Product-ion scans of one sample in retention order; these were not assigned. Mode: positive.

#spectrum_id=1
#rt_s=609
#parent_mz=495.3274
| Mass | Height |
| ---: | ---: |
| 108.081 | 23 |
| 156.946 | 22 |
| 158.960 | 48 |
| 219.141 | 21 |
| 226.950 | 100 |
| 277.796 | 25 |
| 351.072 | 25 |
| 360.189 | 25 |
| 362.970 | 23 |
| 372.370 | 21 |
| 372.773 | 21 |
| 385.245 | 21 |
| 413.262 | 25 |
| 414.270 | 54 |
| 429.241 | 25 |
| 430.910 | 22 |
| 431.918 | 21 |
| 466.325 | 22 |
| 467.654 | 20 |
| 492.546 | 35 |
| 493.561 | 30 |
| 493.764 | 24 |

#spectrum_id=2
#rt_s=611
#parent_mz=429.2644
| Mass | Height |
| ---: | ---: |
| 109.101 | 57 |
| 110.106 | 9 |
| 133.097 | 12 |
| 135.118 | 10 |
| 146.105 | 9 |
| 158.962 | 32 |
| 181.128 | 11 |
| 187.107 | 11 |
| 193.144 | 9 |
| 202.123 | 12 |
| 226.951 | 100 |
| 269.189 | 10 |
| 269.268 | 11 |
| 271.198 | 13 |
| 333.277 | 11 |
| 345.164 | 11 |
| 362.940 | 19 |
| 409.346 | 12 |
| 412.377 | 10 |
| 427.249 | 11 |
| 427.309 | 11 |
| 427.755 | 10 |

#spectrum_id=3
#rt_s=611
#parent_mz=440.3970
| Mass | Height |
| ---: | ---: |
| 130.083 | 17 |
| 142.086 | 6 |
| 148.097 | 20 |
| 185.887 | 6 |
| 213.163 | 6 |
| 220.924 | 7 |
| 226.950 | 9 |
| 348.324 | 9 |
| 349.325 | 7 |
| 358.959 | 6 |
| 366.332 | 14 |
| 380.354 | 100 |
| 380.413 | 6 |
| 381.279 | 8 |
| 381.355 | 14 |
| 382.356 | 10 |
| 393.228 | 7 |
| 398.359 | 9 |
| 408.342 | 22 |
| 409.350 | 7 |
| 437.231 | 8 |
| 438.236 | 11 |

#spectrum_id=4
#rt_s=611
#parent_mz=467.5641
| Mass | Height |
| ---: | ---: |
| 129.985 | 18 |
| 132.991 | 18 |
| 148.093 | 19 |
| 174.985 | 23 |
| 214.253 | 20 |
| 234.248 | 19 |
| 242.278 | 24 |
| 243.278 | 18 |
| 256.111 | 18 |
| 265.963 | 23 |
| 275.274 | 20 |
| 284.806 | 25 |
| 311.011 | 21 |
| 319.236 | 27 |
| 338.193 | 25 |
| 382.345 | 21 |
| 430.909 | 22 |
| 440.392 | 21 |
| 464.304 | 21 |
| 464.361 | 100 |
| 465.278 | 26 |
| 465.369 | 27 |

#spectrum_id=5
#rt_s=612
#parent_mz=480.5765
| Mass | Height |
| ---: | ---: |
| 113.944 | 35 |
| 173.131 | 22 |
| 226.949 | 25 |
| 242.281 | 25 |
| 256.299 | 29 |
| 279.201 | 24 |
| 371.153 | 22 |
| 380.345 | 16 |
| 396.106 | 22 |
| 414.772 | 25 |
| 417.362 | 28 |
| 421.108 | 30 |
| 463.197 | 28 |
| 478.332 | 100 |
| 478.411 | 24 |

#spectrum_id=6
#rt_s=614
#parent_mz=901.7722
| Mass | Height |
| ---: | ---: |
| 200.958 | 3 |
| 226.950 | 7 |
| 294.947 | 3 |
| 362.929 | 5 |
| 370.900 | 3 |
| 382.363 | 4 |
| 383.302 | 3 |
| 411.208 | 3 |
| 430.909 | 3 |
| 462.353 | 100 |
| 462.421 | 3 |
| 463.359 | 24 |
| 464.355 | 10 |
| 465.212 | 4 |
| 466.531 | 6 |
| 467.547 | 5 |
| 494.489 | 3 |
| 507.448 | 3 |
| 510.861 | 3 |
| 556.057 | 3 |
| 560.878 | 3 |
| 661.314 | 3 |

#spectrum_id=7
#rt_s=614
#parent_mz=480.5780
| Mass | Height |
| ---: | ---: |
| 210.045 | 30 |
| 226.206 | 28 |
| 276.159 | 23 |
| 309.905 | 33 |
| 319.132 | 26 |
| 373.930 | 37 |
| 411.225 | 23 |
| 413.269 | 22 |
| 419.797 | 26 |
| 433.204 | 24 |
| 477.402 | 35 |
| 478.328 | 100 |

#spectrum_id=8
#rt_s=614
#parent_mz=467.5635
| Mass | Height |
| ---: | ---: |
| 107.053 | 27 |
| 109.099 | 27 |
| 129.985 | 24 |
| 158.964 | 27 |
| 167.001 | 23 |
| 242.278 | 22 |
| 309.384 | 36 |
| 316.311 | 25 |
| 329.131 | 25 |
| 350.341 | 22 |
| 352.793 | 22 |
| 399.241 | 30 |
| 400.810 | 25 |
| 401.268 | 23 |
| 418.709 | 23 |
| 423.328 | 28 |
| 433.250 | 28 |
| 464.361 | 100 |
| 465.242 | 34 |
| 465.367 | 50 |

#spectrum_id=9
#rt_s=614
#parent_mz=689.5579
| Mass | Height |
| ---: | ---: |
| 93.002 | 50 |
| 197.092 | 40 |
| 200.949 | 47 |
| 221.146 | 42 |
| 226.951 | 65 |
| 249.126 | 41 |
| 270.975 | 49 |
| 299.149 | 43 |
| 315.173 | 40 |
| 320.869 | 45 |
| 357.267 | 41 |
| 416.866 | 44 |
| 439.264 | 47 |
| 444.776 | 54 |
| 483.815 | 40 |
| 488.779 | 100 |
| 514.452 | 40 |
| 544.065 | 42 |
| 638.835 | 40 |
| 660.900 | 41 |
| 674.921 | 49 |
| 686.495 | 44 |

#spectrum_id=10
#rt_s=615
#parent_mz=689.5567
| Mass | Height |
| ---: | ---: |
| 118.096 | 64 |
| 226.948 | 93 |
| 262.853 | 63 |
| 279.191 | 100 |
| 282.824 | 63 |
| 285.028 | 52 |
| 286.249 | 79 |
| 308.894 | 59 |
| 329.234 | 51 |
| 362.935 | 60 |
| 430.913 | 60 |
| 447.227 | 65 |
| 539.230 | 59 |
| 556.978 | 51 |
| 622.393 | 53 |
| 683.153 | 56 |
| 685.391 | 53 |
| 686.324 | 57 |
| 686.449 | 76 |
| 686.498 | 85 |
| 686.950 | 55 |
| 687.454 | 83 |

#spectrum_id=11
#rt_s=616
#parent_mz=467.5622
| Mass | Height |
| ---: | ---: |
| 174.089 | 70 |
| 184.892 | 70 |
| 206.049 | 67 |
| 226.957 | 57 |
| 242.286 | 100 |
| 318.791 | 53 |
| 330.260 | 52 |
| 332.376 | 54 |
| 338.192 | 58 |
| 338.734 | 64 |
| 388.110 | 45 |
| 422.358 | 43 |
| 436.742 | 61 |
| 442.149 | 43 |
| 465.191 | 43 |
| 465.357 | 35 |

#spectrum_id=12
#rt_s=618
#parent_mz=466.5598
| Mass | Height |
| ---: | ---: |
| 123.037 | 25 |
| 158.967 | 26 |
| 226.953 | 61 |
| 261.004 | 31 |
| 264.932 | 30 |
| 265.960 | 100 |
| 322.741 | 24 |
| 332.830 | 23 |
| 339.343 | 26 |
| 342.194 | 26 |
| 351.191 | 24 |
| 399.246 | 24 |
| 401.006 | 23 |
| 404.208 | 30 |
| 419.357 | 32 |
| 427.276 | 55 |
| 430.252 | 30 |
| 435.673 | 29 |
| 444.709 | 23 |
| 463.276 | 46 |
| 463.781 | 92 |
| 464.786 | 23 |

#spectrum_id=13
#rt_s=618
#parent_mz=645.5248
| Mass | Height |
| ---: | ---: |
| 122.096 | 52 |
| 158.962 | 51 |
| 165.054 | 74 |
| 227.072 | 65 |
| 227.958 | 47 |
| 233.943 | 49 |
| 295.160 | 47 |
| 301.215 | 55 |
| 304.989 | 53 |
| 337.150 | 57 |
| 348.797 | 55 |
| 351.217 | 49 |
| 362.928 | 63 |
| 374.889 | 51 |
| 391.273 | 57 |
| 439.141 | 48 |
| 444.928 | 57 |
| 540.381 | 58 |
| 642.498 | 57 |
| 643.290 | 60 |
| 643.424 | 48 |
| 643.477 | 100 |

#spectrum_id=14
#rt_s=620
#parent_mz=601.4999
| Mass | Height |
| ---: | ---: |
| 175.138 | 38 |
| 214.149 | 43 |
| 226.950 | 100 |
| 235.128 | 52 |
| 247.066 | 31 |
| 252.882 | 31 |
| 271.247 | 32 |
| 279.195 | 52 |
| 280.215 | 34 |
| 320.870 | 34 |
| 343.181 | 32 |
| 343.223 | 69 |
| 360.325 | 38 |
| 362.927 | 66 |
| 393.824 | 35 |
| 457.322 | 33 |
| 487.873 | 38 |
| 497.331 | 38 |
| 508.013 | 31 |
| 598.587 | 34 |
| 598.899 | 32 |
| 599.437 | 67 |

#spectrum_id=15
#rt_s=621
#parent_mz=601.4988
| Mass | Height |
| ---: | ---: |
| 158.961 | 100 |
| 193.108 | 32 |
| 214.155 | 37 |
| 215.106 | 36 |
| 231.106 | 27 |
| 249.909 | 28 |
| 252.878 | 30 |
| 259.107 | 30 |
| 279.188 | 64 |
| 280.846 | 30 |
| 295.095 | 30 |
| 320.870 | 28 |
| 343.220 | 44 |
| 363.929 | 53 |
| 401.931 | 39 |
| 433.122 | 35 |
| 481.393 | 40 |
| 568.275 | 36 |
| 569.319 | 32 |
| 598.423 | 38 |
| 598.889 | 28 |
| 599.445 | 74 |

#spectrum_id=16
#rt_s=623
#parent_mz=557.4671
| Mass | Height |
| ---: | ---: |
| 219.059 | 46 |
| 247.113 | 30 |
| 253.886 | 29 |
| 265.061 | 43 |
| 279.161 | 31 |
| 288.923 | 31 |
| 302.215 | 63 |
| 307.218 | 29 |
| 351.039 | 32 |
| 352.898 | 88 |
| 354.890 | 34 |
| 355.021 | 30 |
| 362.926 | 47 |
| 371.172 | 40 |
| 434.254 | 36 |
| 511.379 | 31 |
| 515.406 | 49 |
| 554.404 | 42 |
| 555.331 | 57 |
| 555.390 | 100 |
| 555.626 | 47 |
| 555.852 | 39 |

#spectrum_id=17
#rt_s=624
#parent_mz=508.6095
| Mass | Height |
| ---: | ---: |
| 155.072 | 62 |
| 157.098 | 70 |
| 158.965 | 86 |
| 226.955 | 59 |
| 227.964 | 56 |
| 239.156 | 63 |
| 277.169 | 57 |
| 284.333 | 55 |
| 323.059 | 56 |
| 361.232 | 60 |
| 371.172 | 70 |
| 430.223 | 75 |
| 438.932 | 74 |
| 443.162 | 68 |
| 465.165 | 59 |
| 468.313 | 73 |
| 480.175 | 57 |
| 504.207 | 57 |
| 505.222 | 60 |
| 505.315 | 100 |
| 506.346 | 79 |
| 506.411 | 66 |

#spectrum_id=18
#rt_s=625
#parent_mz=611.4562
| Mass | Height |
| ---: | ---: |
| 158.962 | 61 |
| 174.946 | 64 |
| 200.952 | 94 |
| 226.954 | 61 |
| 272.195 | 60 |
| 279.194 | 61 |
| 283.254 | 61 |
| 323.256 | 72 |
| 357.064 | 66 |
| 367.401 | 61 |
| 373.153 | 60 |
| 396.855 | 63 |
| 404.929 | 70 |
| 457.241 | 70 |
| 516.446 | 73 |
| 542.298 | 61 |
| 607.880 | 70 |
| 608.390 | 100 |
| 608.950 | 69 |
| 609.078 | 67 |
| 609.451 | 66 |
| 609.493 | 99 |

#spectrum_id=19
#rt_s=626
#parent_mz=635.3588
| Mass | Height |
| ---: | ---: |
| 158.962 | 19 |
| 226.951 | 100 |
| 294.935 | 18 |
| 362.927 | 95 |
| 362.981 | 10 |
| 430.914 | 62 |
| 460.211 | 11 |
| 461.233 | 14 |
| 462.240 | 12 |
| 498.907 | 34 |
| 533.249 | 11 |
| 561.282 | 64 |
| 562.283 | 33 |
| 563.302 | 22 |
| 569.313 | 11 |
| 607.294 | 11 |
| 610.070 | 11 |
| 632.445 | 11 |
| 633.344 | 11 |
| 633.413 | 30 |
| 633.461 | 14 |
| 633.512 | 19 |

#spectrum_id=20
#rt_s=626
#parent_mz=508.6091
| Mass | Height |
| ---: | ---: |
| 128.948 | 54 |
| 178.007 | 68 |
| 226.951 | 72 |
| 228.126 | 56 |
| 239.095 | 53 |
| 246.088 | 51 |
| 256.279 | 76 |
| 287.125 | 69 |
| 306.898 | 59 |
| 313.997 | 59 |
| 327.204 | 58 |
| 333.193 | 67 |
| 352.819 | 82 |
| 374.880 | 51 |
| 395.718 | 64 |
| 406.268 | 72 |
| 414.776 | 54 |
| 441.308 | 53 |
| 451.788 | 65 |
| 460.310 | 51 |
| 506.520 | 100 |
| 507.098 | 58 |

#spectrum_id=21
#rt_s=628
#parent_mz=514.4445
| Mass | Height |
| ---: | ---: |
| 155.066 | 64 |
| 223.172 | 58 |
| 226.952 | 100 |
| 245.052 | 56 |
| 254.285 | 51 |
| 307.761 | 51 |
| 318.792 | 53 |
| 362.931 | 49 |
| 399.299 | 60 |
| 403.012 | 55 |
| 442.424 | 71 |
| 447.232 | 51 |
| 448.367 | 55 |
| 489.183 | 60 |
| 494.408 | 53 |
| 508.313 | 69 |
| 508.860 | 60 |
| 511.234 | 69 |
| 511.814 | 60 |
| 512.316 | 57 |
| 512.357 | 73 |
| 512.818 | 55 |

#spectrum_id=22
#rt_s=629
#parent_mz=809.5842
| Mass | Height |
| ---: | ---: |
| 158.963 | 22 |
| 181.044 | 16 |
| 185.036 | 18 |
| 226.952 | 64 |
| 301.091 | 21 |
| 305.252 | 15 |
| 335.218 | 15 |
| 371.217 | 14 |
| 373.105 | 33 |
| 385.181 | 30 |
| 497.308 | 69 |
| 499.255 | 14 |
| 569.325 | 19 |
| 672.432 | 23 |
| 721.451 | 100 |
| 722.446 | 36 |
| 723.444 | 22 |
| 791.523 | 46 |
| 792.526 | 19 |
| 805.496 | 19 |
| 806.526 | 15 |
| 807.487 | 15 |

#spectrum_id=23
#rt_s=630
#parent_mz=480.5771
| Mass | Height |
| ---: | ---: |
| 158.965 | 91 |
| 200.092 | 64 |
| 202.082 | 69 |
| 239.094 | 75 |
| 242.282 | 75 |
| 284.808 | 65 |
| 345.237 | 75 |
| 365.818 | 71 |
| 415.254 | 64 |
| 425.816 | 64 |
| 431.288 | 71 |
| 437.314 | 73 |
| 441.290 | 71 |
| 474.291 | 87 |
| 478.540 | 100 |

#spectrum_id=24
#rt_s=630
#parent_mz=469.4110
| Mass | Height |
| ---: | ---: |
| 184.889 | 23 |
| 194.011 | 18 |
| 226.949 | 31 |
| 240.145 | 15 |
| 242.284 | 16 |
| 265.961 | 26 |
| 314.840 | 16 |
| 352.811 | 16 |
| 353.121 | 16 |
| 378.895 | 16 |
| 396.482 | 21 |
| 428.313 | 19 |
| 451.426 | 15 |
| 466.216 | 15 |
| 466.294 | 21 |
| 466.332 | 21 |
| 466.528 | 100 |
| 466.822 | 18 |
| 467.175 | 16 |
| 467.297 | 18 |
| 467.349 | 30 |
| 467.536 | 73 |

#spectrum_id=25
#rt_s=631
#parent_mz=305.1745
| Mass | Height |
| ---: | ---: |
| 90.976 | 36 |
| 135.965 | 38 |
| 139.984 | 46 |
| 166.014 | 34 |
| 192.895 | 51 |
| 300.728 | 100 |
| 303.142 | 25 |

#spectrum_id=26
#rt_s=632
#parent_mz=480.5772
| Mass | Height |
| ---: | ---: |
| 163.149 | 62 |
| 179.025 | 52 |
| 188.913 | 49 |
| 228.267 | 49 |
| 269.701 | 62 |
| 270.313 | 67 |
| 301.131 | 52 |
| 315.163 | 60 |
| 315.193 | 53 |
| 369.792 | 60 |
| 433.203 | 48 |
| 438.897 | 59 |
| 441.293 | 100 |
| 442.318 | 62 |
| 451.254 | 51 |
| 462.412 | 49 |
| 465.236 | 64 |
| 477.392 | 42 |
| 478.393 | 38 |
| 478.949 | 66 |

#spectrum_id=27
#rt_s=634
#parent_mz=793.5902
| Mass | Height |
| ---: | ---: |
| 158.966 | 37 |
| 172.961 | 38 |
| 184.889 | 43 |
| 197.967 | 33 |
| 226.946 | 64 |
| 320.863 | 39 |
| 321.871 | 32 |
| 335.259 | 33 |
| 388.857 | 47 |
| 390.768 | 34 |
| 395.298 | 35 |
| 401.232 | 39 |
| 427.313 | 32 |
| 497.298 | 100 |
| 524.449 | 33 |
| 524.814 | 35 |
| 537.301 | 47 |
| 538.327 | 34 |
| 609.813 | 38 |
| 660.807 | 36 |
| 791.444 | 35 |
| 791.485 | 34 |

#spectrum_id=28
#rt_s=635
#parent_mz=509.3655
| Mass | Height |
| ---: | ---: |
| 226.948 | 10 |
| 228.189 | 12 |
| 242.278 | 11 |
| 257.096 | 11 |
| 279.192 | 100 |
| 280.197 | 12 |
| 291.108 | 11 |
| 306.898 | 12 |
| 364.850 | 10 |
| 366.383 | 13 |
| 371.149 | 9 |
| 421.169 | 10 |
| 467.327 | 10 |
| 469.343 | 11 |
| 498.903 | 10 |
| 506.555 | 10 |
| 507.215 | 10 |
| 507.251 | 13 |
| 507.325 | 81 |
| 507.396 | 10 |
| 507.586 | 17 |
| 507.809 | 24 |

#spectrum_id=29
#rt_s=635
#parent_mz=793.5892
| Mass | Height |
| ---: | ---: |
| 139.032 | 34 |
| 145.050 | 30 |
| 176.963 | 26 |
| 226.956 | 38 |
| 243.212 | 30 |
| 248.116 | 27 |
| 252.874 | 35 |
| 256.911 | 30 |
| 265.963 | 27 |
| 313.272 | 26 |
| 321.854 | 26 |
| 343.218 | 31 |
| 369.835 | 29 |
| 447.905 | 25 |
| 476.330 | 30 |
| 497.312 | 90 |
| 498.315 | 100 |
| 509.338 | 37 |
| 524.838 | 26 |
| 537.319 | 88 |
| 585.137 | 26 |
| 660.819 | 27 |

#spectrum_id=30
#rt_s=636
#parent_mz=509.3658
| Mass | Height |
| ---: | ---: |
| 156.080 | 14 |
| 225.175 | 15 |
| 226.952 | 46 |
| 260.896 | 13 |
| 279.194 | 43 |
| 280.193 | 38 |
| 306.891 | 30 |
| 374.882 | 12 |
| 379.928 | 15 |
| 389.850 | 15 |
| 414.769 | 12 |
| 422.126 | 13 |
| 439.157 | 17 |
| 441.294 | 34 |
| 442.295 | 15 |
| 453.785 | 14 |
| 506.349 | 14 |
| 507.204 | 16 |
| 507.326 | 100 |
| 507.802 | 35 |

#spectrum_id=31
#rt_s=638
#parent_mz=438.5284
| Mass | Height |
| ---: | ---: |
| 148.188 | 68 |
| 151.051 | 66 |
| 185.892 | 81 |
| 190.898 | 68 |
| 219.914 | 64 |
| 243.287 | 88 |
| 251.043 | 61 |
| 256.296 | 71 |
| 270.317 | 76 |
| 295.013 | 68 |
| 315.156 | 68 |
| 329.238 | 100 |
| 337.176 | 68 |
| 365.166 | 80 |
| 371.157 | 90 |
| 435.292 | 73 |
| 436.347 | 64 |
| 436.455 | 64 |

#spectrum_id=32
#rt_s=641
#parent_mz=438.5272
| Mass | Height |
| ---: | ---: |
| 175.093 | 64 |
| 207.153 | 61 |
| 226.941 | 72 |
| 238.908 | 61 |
| 254.937 | 69 |
| 301.168 | 84 |
| 315.160 | 66 |
| 321.862 | 52 |
| 371.171 | 100 |
| 372.171 | 69 |
| 380.343 | 74 |
| 398.201 | 75 |
| 433.069 | 71 |

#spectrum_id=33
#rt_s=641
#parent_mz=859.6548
| Mass | Height |
| ---: | ---: |
| 158.962 | 9 |
| 226.949 | 18 |
| 317.900 | 9 |
| 333.066 | 14 |
| 362.935 | 12 |
| 388.844 | 16 |
| 389.877 | 10 |
| 438.499 | 36 |
| 441.296 | 100 |
| 442.296 | 33 |
| 442.455 | 13 |
| 443.294 | 22 |
| 477.181 | 10 |
| 556.753 | 9 |
| 566.891 | 19 |
| 592.818 | 9 |
| 627.005 | 11 |
| 684.877 | 9 |
| 728.793 | 9 |
| 793.541 | 9 |
| 797.506 | 9 |
| 855.733 | 17 |

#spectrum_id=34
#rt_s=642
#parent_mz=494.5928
| Mass | Height |
| ---: | ---: |
| 112.093 | 10 |
| 129.985 | 11 |
| 158.962 | 40 |
| 223.125 | 13 |
| 226.951 | 100 |
| 242.279 | 14 |
| 256.296 | 11 |
| 269.314 | 11 |
| 294.101 | 10 |
| 326.888 | 10 |
| 357.148 | 17 |
| 362.930 | 33 |
| 363.796 | 10 |
| 452.483 | 22 |
| 453.784 | 22 |
| 458.763 | 12 |
| 486.767 | 12 |
| 487.801 | 12 |
| 489.745 | 11 |
| 491.286 | 14 |
| 492.108 | 11 |
| 492.547 | 26 |

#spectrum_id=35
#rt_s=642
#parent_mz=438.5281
| Mass | Height |
| ---: | ---: |
| 181.986 | 38 |
| 204.103 | 32 |
| 208.764 | 59 |
| 211.212 | 41 |
| 226.950 | 39 |
| 244.176 | 34 |
| 301.230 | 37 |
| 315.163 | 52 |
| 321.870 | 37 |
| 341.392 | 35 |
| 371.120 | 41 |
| 371.161 | 100 |
| 393.355 | 47 |
| 395.347 | 46 |
| 397.293 | 48 |
| 406.233 | 54 |
| 407.236 | 51 |
| 410.948 | 44 |
| 418.735 | 38 |
| 420.378 | 53 |
| 436.322 | 38 |
| 436.988 | 43 |

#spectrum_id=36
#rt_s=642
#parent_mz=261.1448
| Mass | Height |
| ---: | ---: |
| 118.970 | 57 |
| 201.993 | 61 |
| 216.024 | 84 |
| 222.148 | 66 |
| 227.124 | 67 |
| 244.883 | 45 |
| 258.275 | 52 |
| 259.115 | 69 |
| 259.159 | 100 |

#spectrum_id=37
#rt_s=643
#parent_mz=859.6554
| Mass | Height |
| ---: | ---: |
| 158.963 | 10 |
| 226.950 | 17 |
| 315.158 | 7 |
| 318.174 | 6 |
| 320.867 | 8 |
| 336.936 | 7 |
| 354.227 | 6 |
| 430.925 | 6 |
| 438.503 | 17 |
| 439.505 | 10 |
| 441.296 | 100 |
| 442.299 | 28 |
| 456.825 | 6 |
| 466.550 | 6 |
| 469.392 | 7 |
| 472.908 | 6 |
| 508.571 | 10 |
| 719.867 | 15 |
| 728.816 | 6 |
| 837.509 | 6 |
| 856.840 | 6 |
| 857.627 | 6 |

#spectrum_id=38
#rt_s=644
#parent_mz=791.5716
| Mass | Height |
| ---: | ---: |
| 133.044 | 33 |
| 158.962 | 47 |
| 210.981 | 35 |
| 226.950 | 100 |
| 317.205 | 76 |
| 318.216 | 28 |
| 329.116 | 27 |
| 368.880 | 27 |
| 385.887 | 27 |
| 388.845 | 54 |
| 413.097 | 27 |
| 430.910 | 33 |
| 441.288 | 54 |
| 497.309 | 37 |
| 535.288 | 61 |
| 594.234 | 27 |
| 630.469 | 27 |
| 702.796 | 35 |
| 756.538 | 35 |
| 762.638 | 30 |
| 787.477 | 33 |
| 788.505 | 50 |

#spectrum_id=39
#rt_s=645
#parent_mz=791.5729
| Mass | Height |
| ---: | ---: |
| 95.046 | 17 |
| 200.958 | 15 |
| 226.950 | 100 |
| 327.233 | 15 |
| 352.894 | 17 |
| 362.920 | 19 |
| 401.935 | 22 |
| 441.298 | 68 |
| 497.304 | 47 |
| 498.316 | 15 |
| 524.817 | 19 |
| 524.866 | 15 |
| 535.283 | 32 |
| 557.105 | 14 |
| 592.822 | 24 |
| 603.746 | 14 |
| 727.450 | 15 |
| 777.610 | 16 |
| 789.438 | 17 |
| 789.510 | 16 |
| 789.580 | 17 |
| 789.630 | 26 |

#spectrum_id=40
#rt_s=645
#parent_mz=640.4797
| Mass | Height |
| ---: | ---: |
| 158.960 | 64 |
| 194.091 | 48 |
| 203.134 | 49 |
| 221.114 | 59 |
| 226.949 | 98 |
| 261.131 | 56 |
| 272.199 | 55 |
| 311.290 | 56 |
| 361.342 | 48 |
| 362.923 | 100 |
| 371.149 | 52 |
| 372.159 | 48 |
| 385.230 | 48 |
| 474.276 | 53 |
| 498.896 | 91 |
| 527.774 | 52 |
| 537.291 | 48 |
| 545.576 | 49 |
| 568.223 | 48 |
| 570.326 | 49 |
| 574.417 | 59 |
| 637.442 | 67 |

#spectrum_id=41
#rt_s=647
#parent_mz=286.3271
| Mass | Height |
| ---: | ---: |
| 107.965 | 45 |
| 133.082 | 49 |
| 141.091 | 59 |
| 150.953 | 40 |
| 159.185 | 44 |
| 163.145 | 42 |
| 197.122 | 50 |
| 207.176 | 43 |
| 208.062 | 39 |
| 215.885 | 38 |
| 220.865 | 70 |
| 220.933 | 40 |
| 230.084 | 51 |
| 239.156 | 39 |
| 243.128 | 42 |
| 243.884 | 51 |
| 245.804 | 41 |
| 261.888 | 39 |
| 276.192 | 40 |
| 284.247 | 48 |
| 284.290 | 80 |
| 284.321 | 100 |

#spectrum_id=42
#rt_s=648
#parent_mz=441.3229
| Mass | Height |
| ---: | ---: |
| 150.081 | 2 |
| 158.966 | 3 |
| 172.075 | 2 |
| 215.260 | 2 |
| 226.950 | 4 |
| 301.170 | 2 |
| 328.717 | 3 |
| 371.160 | 5 |
| 374.939 | 2 |
| 389.703 | 2 |
| 399.246 | 2 |
| 400.148 | 2 |
| 403.340 | 2 |
| 406.218 | 2 |
| 419.972 | 2 |
| 427.349 | 2 |
| 438.237 | 6 |
| 438.501 | 100 |
| 439.160 | 2 |
| 439.284 | 2 |
| 439.331 | 2 |
| 439.504 | 64 |

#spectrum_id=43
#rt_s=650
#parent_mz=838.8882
| Mass | Height |
| ---: | ---: |
| 149.054 | 12 |
| 158.962 | 20 |
| 165.169 | 9 |
| 226.950 | 85 |
| 333.941 | 9 |
| 353.795 | 9 |
| 362.923 | 37 |
| 430.912 | 12 |
| 441.296 | 15 |
| 456.232 | 9 |
| 470.344 | 10 |
| 498.904 | 12 |
| 566.882 | 36 |
| 634.876 | 15 |
| 702.861 | 100 |
| 707.486 | 12 |
| 757.817 | 9 |
| 770.860 | 23 |
| 834.576 | 9 |
| 835.008 | 13 |
| 835.519 | 9 |
| 835.626 | 11 |

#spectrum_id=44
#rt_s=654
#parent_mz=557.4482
| Mass | Height |
| ---: | ---: |
| 158.958 | 5 |
| 239.914 | 4 |
| 279.193 | 100 |
| 280.193 | 24 |
| 281.200 | 5 |
| 293.128 | 5 |
| 293.265 | 5 |
| 294.941 | 4 |
| 306.133 | 4 |
| 313.130 | 4 |
| 321.137 | 4 |
| 354.799 | 4 |
| 357.143 | 5 |
| 358.358 | 4 |
| 441.312 | 4 |
| 479.438 | 5 |
| 490.796 | 5 |
| 526.343 | 4 |
| 534.015 | 4 |
| 554.415 | 9 |
| 555.305 | 4 |
| 555.410 | 6 |

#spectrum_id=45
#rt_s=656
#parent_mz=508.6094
| Mass | Height |
| ---: | ---: |
| 97.106 | 34 |
| 175.989 | 41 |
| 243.115 | 37 |
| 252.875 | 34 |
| 256.308 | 35 |
| 270.311 | 65 |
| 308.890 | 39 |
| 310.052 | 47 |
| 315.271 | 36 |
| 344.871 | 34 |
| 371.155 | 66 |
| 372.181 | 34 |
| 405.417 | 47 |
| 421.360 | 36 |
| 437.232 | 41 |
| 441.294 | 56 |
| 478.266 | 34 |
| 486.805 | 35 |
| 486.840 | 46 |
| 505.329 | 100 |
| 506.330 | 59 |
| 506.580 | 36 |

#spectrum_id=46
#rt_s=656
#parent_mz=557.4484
| Mass | Height |
| ---: | ---: |
| 129.996 | 7 |
| 135.055 | 8 |
| 147.015 | 7 |
| 161.061 | 10 |
| 184.137 | 7 |
| 200.856 | 8 |
| 216.917 | 7 |
| 244.862 | 6 |
| 261.975 | 6 |
| 279.190 | 100 |
| 280.196 | 31 |
| 301.149 | 6 |
| 301.215 | 12 |
| 388.839 | 7 |
| 486.418 | 7 |
| 488.268 | 7 |
| 513.288 | 6 |
| 524.358 | 7 |
| 553.876 | 6 |
| 554.390 | 12 |
| 555.328 | 6 |
| 555.434 | 8 |

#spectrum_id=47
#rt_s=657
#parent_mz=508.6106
| Mass | Height |
| ---: | ---: |
| 97.043 | 43 |
| 111.039 | 54 |
| 117.097 | 44 |
| 226.955 | 63 |
| 228.803 | 46 |
| 253.198 | 45 |
| 256.302 | 49 |
| 257.313 | 46 |
| 270.315 | 90 |
| 308.889 | 53 |
| 312.117 | 45 |
| 318.798 | 46 |
| 327.096 | 49 |
| 371.162 | 100 |
| 401.153 | 48 |
| 439.145 | 76 |
| 441.294 | 78 |
| 455.286 | 46 |
| 496.745 | 48 |
| 506.314 | 52 |
| 506.327 | 45 |
| 506.344 | 46 |

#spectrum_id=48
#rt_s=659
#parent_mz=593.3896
| Mass | Height |
| ---: | ---: |
| 109.102 | 46 |
| 184.887 | 39 |
| 201.111 | 44 |
| 226.953 | 43 |
| 252.877 | 80 |
| 275.169 | 42 |
| 279.195 | 100 |
| 320.864 | 71 |
| 338.171 | 39 |
| 352.177 | 39 |
| 362.914 | 42 |
| 377.194 | 44 |
| 388.847 | 66 |
| 425.203 | 41 |
| 441.330 | 42 |
| 456.837 | 56 |
| 458.839 | 46 |
| 506.231 | 39 |
| 525.301 | 58 |
| 589.479 | 41 |
| 591.397 | 41 |
| 591.446 | 46 |

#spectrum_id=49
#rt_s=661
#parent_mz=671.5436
| Mass | Height |
| ---: | ---: |
| 144.939 | 36 |
| 158.961 | 78 |
| 184.892 | 37 |
| 199.097 | 41 |
| 226.949 | 97 |
| 255.235 | 43 |
| 290.219 | 38 |
| 298.922 | 42 |
| 323.255 | 38 |
| 362.924 | 66 |
| 401.927 | 65 |
| 426.893 | 39 |
| 469.795 | 41 |
| 471.933 | 36 |
| 532.998 | 36 |
| 533.035 | 46 |
| 640.435 | 38 |
| 654.443 | 41 |
| 667.830 | 36 |
| 668.392 | 52 |
| 669.462 | 100 |
| 669.977 | 75 |

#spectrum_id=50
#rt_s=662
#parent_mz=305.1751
| Mass | Height |
| ---: | ---: |
| 201.124 | 57 |
| 241.841 | 77 |
| 243.103 | 64 |
| 293.899 | 47 |
| 303.102 | 84 |
| 303.140 | 100 |

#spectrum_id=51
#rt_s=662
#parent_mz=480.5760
| Mass | Height |
| ---: | ---: |
| 107.961 | 72 |
| 149.095 | 74 |
| 157.090 | 54 |
| 184.970 | 72 |
| 226.949 | 67 |
| 236.238 | 65 |
| 242.284 | 62 |
| 243.298 | 62 |
| 254.247 | 60 |
| 266.160 | 56 |
| 278.918 | 53 |
| 343.125 | 58 |
| 441.289 | 78 |
| 442.294 | 100 |
| 443.241 | 90 |
| 450.228 | 72 |
| 456.832 | 61 |
| 462.499 | 53 |
| 477.270 | 53 |
| 478.227 | 92 |
| 478.323 | 56 |
| 478.782 | 58 |

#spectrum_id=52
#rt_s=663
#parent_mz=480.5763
| Mass | Height |
| ---: | ---: |
| 100.126 | 31 |
| 149.020 | 74 |
| 185.892 | 32 |
| 226.263 | 31 |
| 236.238 | 46 |
| 242.277 | 29 |
| 243.119 | 25 |
| 243.283 | 27 |
| 279.078 | 29 |
| 298.300 | 26 |
| 316.230 | 31 |
| 391.087 | 31 |
| 408.445 | 25 |
| 410.317 | 24 |
| 441.295 | 100 |
| 441.379 | 29 |
| 441.902 | 27 |
| 443.900 | 33 |
| 447.442 | 27 |
| 478.275 | 37 |
| 478.533 | 29 |

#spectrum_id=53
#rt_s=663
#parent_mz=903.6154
| Mass | Height |
| ---: | ---: |
| 71.887 | 10 |
| 226.951 | 100 |
| 257.070 | 12 |
| 294.940 | 14 |
| 362.924 | 37 |
| 475.247 | 11 |
| 477.354 | 11 |
| 498.890 | 13 |
| 515.238 | 20 |
| 516.254 | 16 |
| 519.322 | 10 |
| 575.269 | 27 |
| 576.265 | 13 |
| 593.275 | 12 |
| 634.875 | 12 |
| 661.305 | 65 |
| 662.307 | 38 |
| 702.859 | 27 |
| 737.379 | 11 |
| 770.848 | 23 |
| 854.881 | 10 |
| 888.545 | 10 |

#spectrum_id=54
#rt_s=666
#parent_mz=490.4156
| Mass | Height |
| ---: | ---: |
| 141.091 | 31 |
| 174.028 | 37 |
| 178.970 | 33 |
| 184.885 | 41 |
| 201.012 | 41 |
| 216.927 | 58 |
| 217.124 | 34 |
| 242.280 | 41 |
| 309.083 | 40 |
| 352.909 | 34 |
| 354.905 | 33 |
| 357.154 | 39 |
| 368.275 | 41 |
| 408.389 | 72 |
| 409.387 | 100 |
| 433.246 | 41 |
| 449.279 | 34 |
| 451.801 | 42 |
| 487.317 | 53 |
| 488.332 | 84 |
| 488.372 | 71 |
| 488.510 | 38 |

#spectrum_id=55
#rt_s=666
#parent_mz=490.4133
| Mass | Height |
| ---: | ---: |
| 147.999 | 32 |
| 180.087 | 47 |
| 216.926 | 34 |
| 226.943 | 49 |
| 242.285 | 100 |
| 270.313 | 53 |
| 301.730 | 34 |
| 360.222 | 34 |
| 379.846 | 35 |
| 409.380 | 42 |
| 446.789 | 33 |
| 450.347 | 41 |
| 453.347 | 33 |
| 465.140 | 41 |
| 471.467 | 39 |
| 487.354 | 42 |
| 487.522 | 32 |
| 487.768 | 36 |
| 488.269 | 33 |
| 488.325 | 54 |
| 488.431 | 44 |
| 488.832 | 41 |

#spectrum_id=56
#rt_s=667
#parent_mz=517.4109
| Mass | Height |
| ---: | ---: |
| 171.134 | 23 |
| 175.018 | 24 |
| 200.953 | 23 |
| 243.950 | 29 |
| 279.187 | 100 |
| 310.884 | 23 |
| 311.119 | 24 |
| 312.015 | 24 |
| 313.169 | 24 |
| 335.212 | 22 |
| 341.678 | 24 |
| 345.023 | 28 |
| 378.369 | 23 |
| 380.956 | 24 |
| 395.386 | 26 |
| 453.364 | 27 |
| 470.418 | 26 |
| 485.279 | 33 |
| 498.397 | 24 |
| 515.351 | 31 |
| 515.440 | 22 |
| 515.800 | 30 |

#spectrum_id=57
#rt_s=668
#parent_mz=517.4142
| Mass | Height |
| ---: | ---: |
| 148.096 | 39 |
| 158.963 | 58 |
| 176.064 | 22 |
| 184.885 | 29 |
| 214.155 | 22 |
| 226.947 | 80 |
| 242.921 | 40 |
| 243.942 | 55 |
| 279.188 | 100 |
| 280.195 | 41 |
| 307.196 | 29 |
| 353.844 | 24 |
| 409.395 | 23 |
| 411.189 | 22 |
| 441.305 | 33 |
| 485.290 | 46 |
| 486.287 | 22 |
| 487.368 | 25 |
| 515.353 | 72 |
| 515.398 | 23 |
| 515.547 | 27 |
| 515.876 | 24 |

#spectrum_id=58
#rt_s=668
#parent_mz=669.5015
| Mass | Height |
| ---: | ---: |
| 158.963 | 42 |
| 184.894 | 61 |
| 185.127 | 41 |
| 226.955 | 100 |
| 270.982 | 47 |
| 309.801 | 46 |
| 311.309 | 61 |
| 316.131 | 44 |
| 362.928 | 72 |
| 401.939 | 43 |
| 421.148 | 41 |
| 429.212 | 44 |
| 430.916 | 97 |
| 464.904 | 41 |
| 531.828 | 43 |
| 541.580 | 49 |
| 599.381 | 43 |
| 603.501 | 41 |
| 666.561 | 48 |
| 666.637 | 78 |
| 667.410 | 90 |
| 667.471 | 42 |

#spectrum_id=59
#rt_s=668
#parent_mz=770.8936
| Mass | Height |
| ---: | ---: |
| 145.967 | 12 |
| 158.962 | 38 |
| 226.950 | 100 |
| 265.963 | 11 |
| 301.143 | 9 |
| 362.925 | 12 |
| 388.855 | 10 |
| 430.919 | 10 |
| 467.380 | 10 |
| 469.925 | 9 |
| 498.900 | 26 |
| 498.956 | 10 |
| 509.337 | 10 |
| 566.889 | 23 |
| 605.921 | 11 |
| 634.877 | 42 |
| 635.872 | 10 |
| 702.837 | 14 |
| 702.879 | 17 |
| 729.471 | 10 |
| 766.486 | 11 |
| 769.356 | 10 |

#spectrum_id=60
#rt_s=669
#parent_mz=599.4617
| Mass | Height |
| ---: | ---: |
| 141.094 | 10 |
| 158.959 | 20 |
| 184.111 | 8 |
| 226.952 | 100 |
| 279.188 | 11 |
| 294.938 | 36 |
| 325.060 | 14 |
| 340.217 | 11 |
| 362.926 | 18 |
| 430.923 | 20 |
| 431.345 | 9 |
| 478.660 | 10 |
| 498.914 | 14 |
| 533.739 | 9 |
| 585.716 | 9 |
| 595.375 | 11 |
| 595.856 | 13 |
| 596.381 | 32 |
| 596.603 | 14 |
| 596.637 | 22 |
| 597.389 | 9 |
| 597.450 | 12 |

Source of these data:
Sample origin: Cyanobacteria
MS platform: maXis
Preparation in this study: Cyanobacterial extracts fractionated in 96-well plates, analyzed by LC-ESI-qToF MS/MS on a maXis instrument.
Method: LC-ESI-qToF MS/MS, maXis
Dataset: Cyanobacteria
Accession: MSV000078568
